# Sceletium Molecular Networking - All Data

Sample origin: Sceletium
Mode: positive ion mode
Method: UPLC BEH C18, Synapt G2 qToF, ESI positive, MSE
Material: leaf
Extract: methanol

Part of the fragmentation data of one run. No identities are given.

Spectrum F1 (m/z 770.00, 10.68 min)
strong (>30%): 121.1016 147.1168 550.2697 682.6310
medium (5-30%): 327.2092 533.2488 593.2770 654.5937 684.6503 698.6724

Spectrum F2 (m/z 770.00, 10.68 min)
strong (>30%): 121.1020 145.1006 159.1177 550.2712 551.2758 593.2778 682.6401
medium (5-30%): 177.1672 290.1747 654.5905

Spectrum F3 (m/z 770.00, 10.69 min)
strong (>30%): 107.0870 109.1013 147.1177 283.2639 313.2738 533.2541 550.2723 593.2768 682.6327 684.6403

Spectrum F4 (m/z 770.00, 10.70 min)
strong (>30%): 145.1018 161.1321 283.2639 313.2723 533.2566 550.2746 551.2728 564.2881 593.2673 682.6346

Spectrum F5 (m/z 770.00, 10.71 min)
strong (>30%): 109.1011 159.1186 283.2373 327.2094 533.2517 550.2686 564.2866 593.2735 594.2825 655.6064

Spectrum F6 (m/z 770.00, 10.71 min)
strong (>30%): 109.1012 119.0848 147.1162 159.1190 175.1476 215.1802 533.2474 550.2680 593.2737 682.6287

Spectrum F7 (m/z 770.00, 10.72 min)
strong (>30%): 95.0841 161.1346 189.1634 201.1629 283.2582 550.2730 564.2711 593.2769 594.2762 682.6308

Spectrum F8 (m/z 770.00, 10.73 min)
strong (>30%): 145.1044 161.1325 173.1312 283.2631 327.2014 533.2569 550.2710 564.2895 593.2795 682.6281

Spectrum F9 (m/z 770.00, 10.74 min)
strong (>30%): 107.0869 109.1011 119.0861 147.1173 159.1156 161.1323 201.1644 533.2593 550.2754 682.6306

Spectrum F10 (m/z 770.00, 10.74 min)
strong (>30%): 121.1004 133.1007 135.1135 147.1172 173.1321 283.2379 283.2643 550.2715 564.2857 593.2728

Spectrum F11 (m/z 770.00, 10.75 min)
strong (>30%): 135.1187 145.0987 283.2436 283.2635 335.2536 533.2542 550.2721 564.2809 593.2753 682.6345

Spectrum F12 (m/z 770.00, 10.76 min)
strong (>30%): 107.0854 133.1002 145.1009 159.1160 283.2594 313.2737 550.2725 564.2870 593.2769 682.6266

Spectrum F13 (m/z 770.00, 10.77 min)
strong (>30%): 145.1019 147.1158 159.1156 161.1327 283.2620 309.2814 313.2738 550.2719 564.2913 593.2745

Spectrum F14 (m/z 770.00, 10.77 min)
strong (>30%): 133.1019 145.1023 147.1175 159.1167 283.2637 533.2546 550.2774 564.2819 592.2711 593.2759

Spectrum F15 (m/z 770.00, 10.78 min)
strong (>30%): 283.2368 283.2652 313.2715 533.2529 550.2631 564.2913 593.2723 594.2785 663.4507 682.6336

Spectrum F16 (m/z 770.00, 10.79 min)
strong (>30%): 147.1179 159.1162 173.1344 283.2637 313.2732 533.2523 550.2693 564.2851 593.2803 663.4529

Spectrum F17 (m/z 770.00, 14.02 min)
strong (>30%): 248.2056 282.2178 298.9469 397.4281 542.7338
